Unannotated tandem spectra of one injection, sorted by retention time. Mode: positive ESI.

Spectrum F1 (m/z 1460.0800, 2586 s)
intense	1337.350 785.013 768.655 744.587 730.639 718.723 716.627
moderate	1401.342 928.103 875.587 782.208 770.766 756.727 755.695 748.789 742.739 732.769 692.533
faint	701.354

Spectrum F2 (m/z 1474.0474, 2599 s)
intense	1415.053 952.803 943.800 786.819 782.698 769.685 768.606 760.607 744.492 732.620 730.810 714.459 706.507
moderate	927.773 925.484 913.829 909.502 871.544 860.461 829.620 783.793 770.618 758.955 756.460 752.684 749.703 734.797 704.790

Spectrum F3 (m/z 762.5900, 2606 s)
intense	185.038 184.051
moderate	186.021

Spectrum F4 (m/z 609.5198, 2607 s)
intense	591.552 355.052 305.242 279.229
moderate	553.454 535.558 517.502 311.274 277.243
faint	573.566 451.453 313.224 293.234 287.211 285.170 281.139 269.195 267.200 261.247 227.218 213.123 211.157 203.178 201.095 199.229 187.093 175.164 135.091

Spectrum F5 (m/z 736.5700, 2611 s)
intense	185.076 184.073
moderate	186.077

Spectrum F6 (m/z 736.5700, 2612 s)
intense	185.010 184.026
moderate	186.023

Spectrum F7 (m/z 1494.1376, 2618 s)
intense	760.638 734.621
moderate	1435.130 943.785 917.747 774.642 748.657
faint	761.747 735.336 733.602

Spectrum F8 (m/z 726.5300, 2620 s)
intense	708.546 585.529 390.267 366.273 365.257 364.258 363.283 362.265
moderate	361.283 337.253
faint	586.148 546.533

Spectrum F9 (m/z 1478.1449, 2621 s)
intense	760.605 718.590
moderate	1419.170 943.676 786.608 774.604 761.663 744.627 734.609 732.607 717.614 692.658
faint	901.610 762.652 716.646

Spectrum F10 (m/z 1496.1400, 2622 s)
intense	762.649 761.642 760.642 736.609 735.619 734.620
moderate	1437.226 944.777 918.747 776.621 775.639 774.625 750.612 749.613 748.591
faint	945.804 943.801 919.800

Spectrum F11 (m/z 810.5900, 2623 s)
intense	751.534 750.569 184.038
moderate	749.617 627.572 626.575 625.564
faint	752.167 185.012

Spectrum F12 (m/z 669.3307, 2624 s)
intense	652.287 339.955 295.241
moderate	651.424 277.227

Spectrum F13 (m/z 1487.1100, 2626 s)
intense	910.659 884.637
moderate	969.617 940.194 795.784 782.784 780.595 769.742 768.714 719.780 718.796 693.700 476.399
faint	909.689 883.766 785.700 784.888 781.858 760.596 744.701 743.662 742.599 733.459 707.677 695.719 527.451

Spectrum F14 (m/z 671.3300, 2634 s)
intense	654.249 297.276 295.237
moderate	653.001 341.983 340.076 296.281 277.342
faint	654.910 341.038

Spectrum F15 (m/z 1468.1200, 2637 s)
intense	734.605
moderate	1409.228 917.605 762.662 761.651 760.612 748.641 708.614 707.629 706.670
faint	944.737 775.739 735.551 733.678 732.730

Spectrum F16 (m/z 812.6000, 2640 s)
intense	184.020
moderate	627.590 185.015
faint	752.553 186.021

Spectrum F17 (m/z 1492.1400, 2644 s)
intense	760.607 732.611
moderate	1433.153 943.662 786.635 774.610 761.602 758.709 746.614 734.580 731.661 706.583
faint	970.701 969.768 944.661 915.681 800.624 787.743 762.604 733.573 730.653 720.599

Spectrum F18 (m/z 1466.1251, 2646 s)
intense	760.626 706.615
moderate	1407.099 944.665 943.668 774.633 761.609 734.596 732.619 720.600 705.634
faint	917.700 889.642 762.592 748.714 746.600 704.615

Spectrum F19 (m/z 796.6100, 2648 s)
intense	655.626 184.044
moderate	185.019
faint	737.560 654.628 186.034

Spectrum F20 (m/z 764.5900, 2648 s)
intense	186.077 185.076 184.073
moderate	187.080
faint	124.999

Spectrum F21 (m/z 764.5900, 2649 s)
intense	623.543 186.009 185.021 184.015
moderate	705.490 187.034
faint	746.662 721.451 609.548 379.319 378.257

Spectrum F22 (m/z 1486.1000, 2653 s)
intense	1427.418 966.783 796.939 782.652 770.665 768.790 756.821 718.658 656.547
moderate	1452.639 1303.524 925.800 875.728 822.861 794.624 793.816 783.790 752.838 749.694 744.737 742.722 738.010 732.536 726.688 724.439 723.385 703.633 542.519

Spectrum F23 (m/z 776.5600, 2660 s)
intense	390.258 387.286
moderate	758.563 635.531 184.015
faint	591.551 416.266 391.264

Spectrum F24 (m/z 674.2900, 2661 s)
intense	364.232 311.197
moderate	657.277 656.499
faint	390.269 336.209

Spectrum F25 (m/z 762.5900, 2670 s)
intense	185.032 184.049
moderate	385.257 378.294 186.018
faint	744.571

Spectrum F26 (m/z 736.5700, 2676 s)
intense	185.076 184.073
moderate	186.077
faint	124.999

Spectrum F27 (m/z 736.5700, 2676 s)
intense	185.013 184.013
moderate	186.034
faint	378.305

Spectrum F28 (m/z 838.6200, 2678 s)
intense	653.564 184.981 184.005
moderate	186.024

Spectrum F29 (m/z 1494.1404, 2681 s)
intense	760.588 734.590
moderate	1435.108 774.624 762.662 761.667 748.607 733.602
faint	943.689 917.728 732.689

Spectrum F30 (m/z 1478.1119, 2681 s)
intense	760.605 718.589
moderate	1419.230 943.752 786.672 774.612 761.649 744.687 734.569 732.706 717.704 692.657
faint	969.853 901.732 845.808 775.584 762.710 758.711 748.671 746.776 730.667 716.715 706.791

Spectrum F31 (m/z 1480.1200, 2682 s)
intense	1421.117 762.622 761.693 760.604 748.616 746.708 734.605 732.637 720.598 719.642 718.659
moderate	945.771 944.803 903.731 902.737 788.704 786.716 776.770 775.717 774.629 745.797 733.728 706.605 694.737 693.660
faint	787.743 747.742 721.296

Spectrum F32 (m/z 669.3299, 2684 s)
intense	652.251 339.968 295.250
moderate	277.312

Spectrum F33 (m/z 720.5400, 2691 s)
intense	579.557
moderate	578.611 577.559 184.011

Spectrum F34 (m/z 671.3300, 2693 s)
intense	654.308 295.295
moderate	342.065 341.077 340.066 296.259

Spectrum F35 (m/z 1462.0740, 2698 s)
intense	1403.270 770.714 744.731 732.663 730.750 718.607 706.533 692.716 603.633 577.586
moderate	953.780 941.685 903.708 885.761 884.749 876.272 861.586 787.651 761.832 760.575 758.798 746.816 731.675 716.657 702.512 691.582 678.481 307.997

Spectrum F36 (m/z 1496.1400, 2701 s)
intense	762.602 761.688 760.600 736.586 735.577 734.553
moderate	1437.217 944.739 919.660 775.665 774.778 763.648 750.625 749.668 748.604
faint	945.787 918.763 917.629 885.689 859.473 821.747 776.735

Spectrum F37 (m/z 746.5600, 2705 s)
intense	605.544
moderate	604.577 603.571 184.031
faint	703.502 606.232

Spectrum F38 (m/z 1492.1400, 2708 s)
intense	786.627 760.609 732.609
moderate	1433.217 943.678 774.631 758.597 746.630 734.613 706.634
faint	969.704 915.690 800.653 787.671 761.612 733.725 731.903

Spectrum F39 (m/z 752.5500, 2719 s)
intense	734.560 611.547 394.298 393.284 392.287 390.271 365.252
moderate	391.265 389.304 388.284 387.283 366.245 364.253 363.275 361.263 360.261 359.247

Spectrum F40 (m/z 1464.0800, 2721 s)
intense	944.647 943.803 761.683 760.673 746.696 732.625 718.653 704.598 703.717
moderate	1405.142 941.747 915.722 887.661 775.701 774.608 759.846 758.663 748.766 745.648 744.708 734.624 730.645 720.576 716.686 706.711 705.739
faint	771.764 733.642

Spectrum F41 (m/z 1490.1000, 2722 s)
intense	970.710 969.700 786.686 774.625 760.588 758.595 744.682 732.652 730.595 704.613
moderate	1431.193 943.746 913.730 800.790 787.657 784.696 783.660 772.619 770.724 756.602 746.662 742.578 734.623 719.812 718.729 703.880
faint	745.665 604.551

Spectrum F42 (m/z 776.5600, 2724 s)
intense	758.611 418.326 390.259 387.286 184.042
moderate	635.584 591.574 416.277 413.298 364.251 359.254 185.018
faint	392.273 391.240 186.022

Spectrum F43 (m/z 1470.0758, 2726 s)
intense	736.690 735.627 734.710 708.708
moderate	1411.062 1324.832 778.804 776.751 764.651 763.576 762.653 761.609 760.611 750.669 749.626 748.638 734.030 730.549 709.771 706.513
faint	1323.885 918.663 917.908 820.501 775.856 737.477 721.564 710.616

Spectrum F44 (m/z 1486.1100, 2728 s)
intense	795.785 794.809 782.637 780.672 770.728 768.665 744.703 718.666 692.719
moderate	1427.057 1328.637 993.702 965.737 951.857 892.841 875.657 808.643 796.853 784.687 772.720 767.262 756.629 716.750 706.643 693.477 691.625 690.601 577.563

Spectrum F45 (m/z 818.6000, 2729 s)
intense	677.598 633.600 184.008
moderate	759.573 758.486 550.349
faint	760.581 676.961 552.356

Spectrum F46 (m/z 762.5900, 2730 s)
intense	185.043 184.040
moderate	385.357 378.251 186.029
faint	577.573

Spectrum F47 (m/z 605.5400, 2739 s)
intense	549.413 531.535 267.235 266.218 265.231 247.220
moderate	530.505 335.250 323.283 322.290 321.269 249.214 248.236 149.090 135.071
faint	587.583 548.714 493.171 341.407 271.256 191.198 165.160 163.134 153.092 151.179 150.177 137.104 136.083

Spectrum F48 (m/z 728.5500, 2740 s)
intense	710.562 366.242 365.252 364.251
moderate	669.476 587.541 363.273
faint	392.244 391.256 390.231

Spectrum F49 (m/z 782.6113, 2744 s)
intense	723.525 184.047
moderate	641.581 599.536
faint	724.186 627.565

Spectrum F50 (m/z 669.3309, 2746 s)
intense	652.245 339.965 295.263
moderate	613.504 277.326
faint	652.925

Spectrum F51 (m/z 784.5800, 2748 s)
intense	724.537 184.015
moderate	725.537 185.011
faint	723.502 601.558 600.552

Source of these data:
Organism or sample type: Homo sapiens
Mass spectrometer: LTQ Orbitrap Velos
Preparation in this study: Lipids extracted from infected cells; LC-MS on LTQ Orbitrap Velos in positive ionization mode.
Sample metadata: material: cells; strain: 2B4; method: lipidomics, positive ionization, LTQ Orbitrap Velos; time: 60 h post-infection; dose: MOI 5; treatment: icSARS-CoV delta ORF6 mutant infection
Study: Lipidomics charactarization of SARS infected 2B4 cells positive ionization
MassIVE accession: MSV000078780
